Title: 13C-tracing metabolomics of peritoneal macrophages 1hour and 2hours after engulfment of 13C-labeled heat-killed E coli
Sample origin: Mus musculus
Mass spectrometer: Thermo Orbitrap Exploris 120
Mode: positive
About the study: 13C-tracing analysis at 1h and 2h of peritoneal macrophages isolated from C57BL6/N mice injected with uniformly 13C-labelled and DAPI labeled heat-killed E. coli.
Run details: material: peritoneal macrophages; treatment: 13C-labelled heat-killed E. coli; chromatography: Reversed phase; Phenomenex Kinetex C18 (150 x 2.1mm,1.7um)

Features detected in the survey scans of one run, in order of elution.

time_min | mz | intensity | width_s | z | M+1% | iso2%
3.63 | 122.071 | 4.9e5 | 3 | - | - | -
3.63 | 140.082 | 4.7e5 | 3 | - | - | -
3.63 | 136.087 | 3.5e5 | 3 | - | - | -
3.63 | 149.082 | 2.9e5 | 8 | - | - | -
3.63 | 95.061 | 2.8e5 | 3 | - | - | -
3.63 | 99.092 | 2.7e5 | 3 | - | - | -
3.63 | 175.098 | 1.8e5 | 2 | - | - | -
3.63 | 138.066 | 1.6e5 | 8 | - | - | -
3.63 | 181.145 | 1.6e5 | 3 | - | - | -
3.63 | 107.061 | 1.6e5 | 4 | - | - | -
3.63 | 98.072 | 1.6e5 | 4 | - | - | -
3.63 | 137.082 | 1.3e5 | 5 | - | - | -
3.63 | 148.087 | 1.1e5 | 4 | - | - | -
3.63 | 96.068 | 1.0e5 | 8 | - | - | -
3.63 | 121.064 | 8.7e4 | 3 | - | - | -
3.63 | 152.082 | 8.5e4 | 8 | - | - | -
3.63 | 84.064 | 8.1e4 | 10 | - | - | -
3.63 | 96.056 | 7.8e4 | 5 | - | - | -
3.63 | 134.071 | 7.6e4 | 10 | - | - | -
3.63 | 114.074 | 6.4e4 | 9 | - | - | -
3.63 | 108.056 | 6.1e4 | 5 | - | - | -
3.64 | 120.056 | 1.5e5 | 1 | - | - | -
3.64 | 135.079 | 8.4e4 | 5 | - | - | -
3.64 | 123.092 | 6.7e4 | 10 | - | - | -
3.64 | 421.233 | 6.6e4 | 36 | - | - | -
3.64 | 475.412 | 3.6e5 | 5 | 1 | 32 | -
3.65 | 164.101 | 6.2e4 | 10 | - | - | -
3.65 | 517.460 | 1.2e5 | 5 | 1 | 42 | -
3.65 | 160.074 | 9.6e4 | 9 | - | - | -
3.65 | 435.420 | 8.7e4 | 5 | - | - | -
3.66 | 116.107 | 5.5e4 | 28 | - | - | -
3.67 | 192.124 | 2.3e5 | 8 | - | - | -
3.67 | 150.103 | 1.9e5 | 3 | - | - | -
3.67 | 169.108 | 1.7e5 | 1 | - | - | -
3.67 | 217.120 | 1.4e5 | 1 | - | - | -
3.67 | 149.023 | 7.8e4 | 2 | - | - | -
3.67 | 129.102 | 6.1e4 | 3 | - | - | -
3.67 | 747.523 | 5.5e4 | 4 | - | - | -
3.67 | 706.497 | 1.2e5 | 6 | - | - | -
3.67 | 209.103 | 5.7e4 | 10 | - | - | -
3.68 | 454.293 | 8.3e4 | 2 | - | - | -
3.68 | 536.504 | 8.3e4 | 4 | - | - | -
3.68 | 453.430 | 7.9e4 | 6 | - | - | -
3.68 | 415.355 | 5.8e5 | 4 | 1 | 25 | -
3.68 | 587.465 | 5.8e4 | 21 | - | - | -
3.69 | 541.423 | 6.1e4 | 10 | - | - | -
3.69 | 75.721 | 5.4e4 | 1 | - | - | -
3.69 | 75.609 | 1.1e5 | 4 | - | - | -
3.69 | 76.160 | 9.9e4 | 5 | - | - | -
3.69 | 164.043 | 9.8e4 | 5 | - | - | -
3.69 | 518.376 | 9.5e4 | 1 | - | - | -
3.69 | 477.428 | 7.8e4 | 3 | - | - | -
3.69 | 398.842 | 6.5e4 | 14 | - | - | -
3.70 | 485.397 | 1.0e6 | 3 | 1 | 35 | -
3.70 | 763.606 | 6.4e5 | 2 | 1 | 52 | 11
3.70 | 480.441 | 5.2e5 | 3 | 1 | 32 | -
3.70 | 473.318 | 2.3e5 | 2 | 1 | 26 | -
3.70 | 388.342 | 2.3e5 | 2 | - | - | -
3.70 | 434.324 | 1.7e5 | 2 | 1 | 23 | -
3.70 | 409.272 | 1.6e5 | 2 | - | - | -
3.70 | 726.463 | 1.3e5 | 5 | 1 | 54 | -
3.70 | 487.413 | 1.1e5 | 9 | - | - | -
3.70 | 316.848 | 1.1e5 | 4 | - | - | -
3.70 | 73.718 | 7.0e4 | 4 | - | - | -
3.70 | 689.497 | 6.6e4 | 6 | - | - | -
3.70 | 530.427 | 6.0e4 | 37 | - | - | -
3.70 | 463.415 | 4.2e5 | 3 | 1 | 33 | -
3.70 | 508.473 | 3.1e5 | 3 | 1 | 45 | -
3.70 | 736.544 | 2.1e5 | 2 | 1 | 56 | -
3.70 | 252.876 | 1.8e5 | 3 | - | - | -
3.70 | 495.300 | 1.7e5 | 2 | - | - | -
3.70 | 838.560 | 1.2e5 | 3 | - | - | -
3.70 | 100.112 | 1.2e5 | 28 | - | - | -
3.70 | 764.575 | 1.1e5 | 2 | 1 | 47 | -
3.70 | 82.048 | 8.6e4 | 5 | - | - | -
3.70 | 490.345 | 8.0e4 | 2 | - | - | -
3.70 | 78.724 | 7.4e4 | 2 | - | - | -
3.70 | 100.059 | 5.7e4 | 4 | - | - | -
3.70 | 294.939 | 9.4e5 | 3 | - | - | -
3.70 | 362.926 | 9.3e5 | 3 | 1 | 5 | -
3.70 | 116.144 | 9.1e5 | 3 | 1 | 8 | -
3.70 | 430.914 | 7.8e5 | 3 | - | - | -
3.70 | 731.492 | 7.5e5 | 3 | 1 | 45 | 13
3.70 | 498.901 | 4.2e5 | 3 | - | - | -
3.70 | 326.877 | 3.6e5 | 4 | - | - | -
3.70 | 420.885 | 3.6e5 | 3 | - | - | -
3.70 | 218.920 | 3.4e5 | 3 | - | - | -
3.70 | 162.907 | 3.3e5 | 4 | - | - | -
3.70 | 515.444 | 2.7e5 | 4 | 1 | 33 | -
3.70 | 121.966 | 2.4e5 | 4 | - | - | -
3.70 | 425.215 | 2.3e5 | 33 | - | - | -
3.70 | 488.873 | 2.3e5 | 2 | - | - | -
3.70 | 793.526 | 2.1e5 | 4 | 1 | 68 | -
3.70 | 843.515 | 1.9e5 | 3 | 1 | 42 | -
3.70 | 320.864 | 1.8e5 | 2 | - | - | -
3.70 | 141.102 | 1.7e5 | 5 | - | - | -
3.70 | 634.877 | 1.6e5 | 2 | - | - | -
3.70 | 531.453 | 1.5e5 | 2 | - | - | -
3.70 | 416.373 | 1.4e5 | 2 | - | - | -
3.70 | 530.839 | 1.4e5 | 2 | - | - | -
3.70 | 388.851 | 1.4e5 | 2 | - | - | -
3.70 | 462.852 | 1.3e5 | 3 | - | - | -
3.70 | 368.425 | 1.2e5 | 9 | - | - | -
3.70 | 103.956 | 1.2e5 | 3 | - | - | -
3.70 | 624.847 | 1.1e5 | 2 | - | - | -
3.70 | 792.609 | 1.0e5 | 2 | 1 | 66 | -
3.70 | 722.512 | 9.9e4 | 4 | - | - | -
3.70 | 118.123 | 9.5e4 | 4 | - | - | -
3.70 | 478.844 | 9.1e4 | 2 | - | - | -
3.70 | 762.503 | 8.6e4 | 3 | - | - | -
3.70 | 702.864 | 8.2e4 | 2 | - | - | -
3.70 | 107.967 | 8.2e4 | 3 | - | - | -
3.70 | 298.882 | 7.9e4 | 3 | - | - | -
3.70 | 721.507 | 7.8e4 | 3 | - | - | -
3.70 | 456.839 | 7.6e4 | 2 | - | - | -
3.70 | 105.043 | 6.6e4 | 4 | - | - | -
3.70 | 394.864 | 6.6e4 | 2 | - | - | -
3.70 | 524.826 | 6.5e4 | 1 | - | - | -
3.70 | 82.945 | 6.1e4 | 3 | - | - | -
3.71 | 213.142 | 1.1e6 | 37 | 1 | 13 | -
3.71 | 176.143 | 7.1e5 | 6 | 1 | 14 | -
3.71 | 796.524 | 4.3e5 | 3 | 1 | 44 | -
3.71 | 136.112 | 3.9e5 | 5 | - | - | -
3.71 | 352.898 | 3.7e5 | 2 | - | - | -
3.71 | 164.143 | 2.8e5 | 11 | - | - | -
3.71 | 229.137 | 2.3e5 | 4 | - | - | -
3.71 | 566.889 | 2.3e5 | 2 | - | - | -
3.71 | 510.489 | 2.2e5 | 3 | 1 | 34 | -
3.71 | 184.889 | 1.9e5 | 4 | - | - | -
3.71 | 194.118 | 1.9e5 | 2 | - | - | -
3.71 | 80.948 | 1.7e5 | 3 | - | - | -
3.71 | 556.860 | 1.6e5 | 2 | - | - | -
3.71 | 174.128 | 1.5e5 | 8 | - | - | -
3.71 | 202.159 | 1.1e5 | 7 | - | - | -
3.71 | 178.159 | 1.1e5 | 6 | - | - | -
3.71 | 243.942 | 1.0e5 | 3 | - | - | -
3.71 | 354.895 | 9.8e4 | 3 | - | - | -
3.71 | 190.159 | 8.4e4 | 6 | - | - | -
3.71 | 750.560 | 8.1e4 | 2 | 1 | 64 | -
3.71 | 501.371 | 7.4e4 | 2 | - | - | -
3.71 | 342.869 | 7.2e4 | 3 | - | - | -
3.71 | 490.869 | 6.8e4 | 2 | - | - | -
3.71 | 825.483 | 6.4e4 | 2 | - | - | -
3.71 | 310.913 | 5.9e4 | 2 | - | - | -
3.71 | 192.138 | 5.6e4 | 3 | - | - | -
3.71 | 101.071 | 7.6e5 | 1 | - | - | -
3.71 | 793.547 | 2.9e5 | 3 | 1 | 41 | -
3.71 | 701.410 | 2.5e5 | 3 | 1 | 53 | -
3.71 | 129.066 | 1.9e5 | 3 | - | - | -
3.71 | 766.539 | 1.7e5 | 4 | 1 | 42 | -
3.71 | 82.053 | 1.7e5 | 12 | - | - | -
3.71 | 131.082 | 1.6e5 | 5 | - | - | -
3.71 | 242.925 | 1.4e5 | 2 | - | - | -
3.71 | 223.180 | 1.4e5 | 2 | - | - | -
3.71 | 861.532 | 1.3e5 | 2 | - | - | -
3.71 | 410.856 | 1.2e5 | 2 | - | - | -
3.71 | 108.081 | 1.1e5 | 4 | - | - | -
3.71 | 76.039 | 1.1e5 | 3 | - | - | -
3.71 | 422.882 | 1.0e5 | 2 | - | - | -
3.71 | 702.544 | 7.1e4 | 4 | - | - | -
3.71 | 546.831 | 6.5e4 | 1 | - | - | -
3.71 | 788.550 | 6.4e4 | 1 | - | - | -
3.71 | 800.557 | 5.9e4 | 2 | - | - | -
3.71 | 83.730 | 5.5e4 | 6 | - | - | -
3.72 | 118.086 | 7.6e5 | 2 | - | - | -
3.72 | 140.068 | 6.7e5 | 1 | - | - | -
3.72 | 718.539 | 5.7e5 | 5 | 1 | 45 | 17
3.72 | 813.685 | 5.5e5 | 4 | 1 | 50 | 16
3.72 | 832.584 | 4.1e5 | 3 | 1 | 44 | -
3.72 | 756.552 | 3.7e5 | 2 | 1 | 41 | -
3.72 | 784.584 | 3.2e5 | 5 | - | - | -
3.72 | 806.570 | 3.1e5 | 4 | 1 | 54 | -
3.72 | 740.521 | 2.7e5 | 4 | 1 | 44 | -
3.72 | 345.898 | 2.6e5 | 1 | - | - | -
3.72 | 786.602 | 1.9e5 | 3 | - | - | -
3.72 | 413.885 | 1.9e5 | 1 | - | - | -
3.72 | 769.593 | 1.8e5 | 3 | - | - | -
3.72 | 778.576 | 1.7e5 | 4 | - | - | -
3.72 | 805.555 | 1.7e5 | 2 | - | - | -
3.72 | 83.618 | 1.5e5 | 4 | - | - | -
3.72 | 720.591 | 1.5e5 | 3 | - | - | -
3.72 | 762.598 | 1.4e5 | 5 | - | - | -
3.72 | 78.287 | 1.3e5 | 2 | - | - | -
3.72 | 80.618 | 1.3e5 | 2 | - | - | -
3.72 | 789.621 | 1.3e5 | 2 | - | - | -
3.72 | 481.873 | 1.2e5 | 1 | - | - | -
3.72 | 158.096 | 1.2e5 | 2 | - | - | -
3.72 | 766.574 | 1.1e5 | 2 | 1 | 61 | -
3.72 | 833.651 | 7.6e4 | 3 | - | - | -
3.72 | 796.584 | 7.3e4 | 5 | - | - | -
3.72 | 489.429 | 7.1e4 | 9 | - | - | -
3.72 | 504.343 | 6.6e4 | 1 | - | - | -
3.72 | 788.520 | 6.5e4 | 3 | - | - | -
3.72 | 760.586 | 9.9e5 | 4 | - | - | -
3.72 | 90.507 | 9.9e5 | 1 | - | - | -
3.72 | 810.601 | 7.9e5 | 4 | 1 | 53 | 14
3.72 | 706.539 | 7.6e5 | 5 | 1 | 43 | -
3.72 | 734.571 | 7.4e5 | 4 | 1 | 46 | -
3.72 | 728.521 | 4.1e5 | 2 | 1 | 41 | -
3.72 | 754.537 | 3.3e5 | 2 | 1 | 43 | -
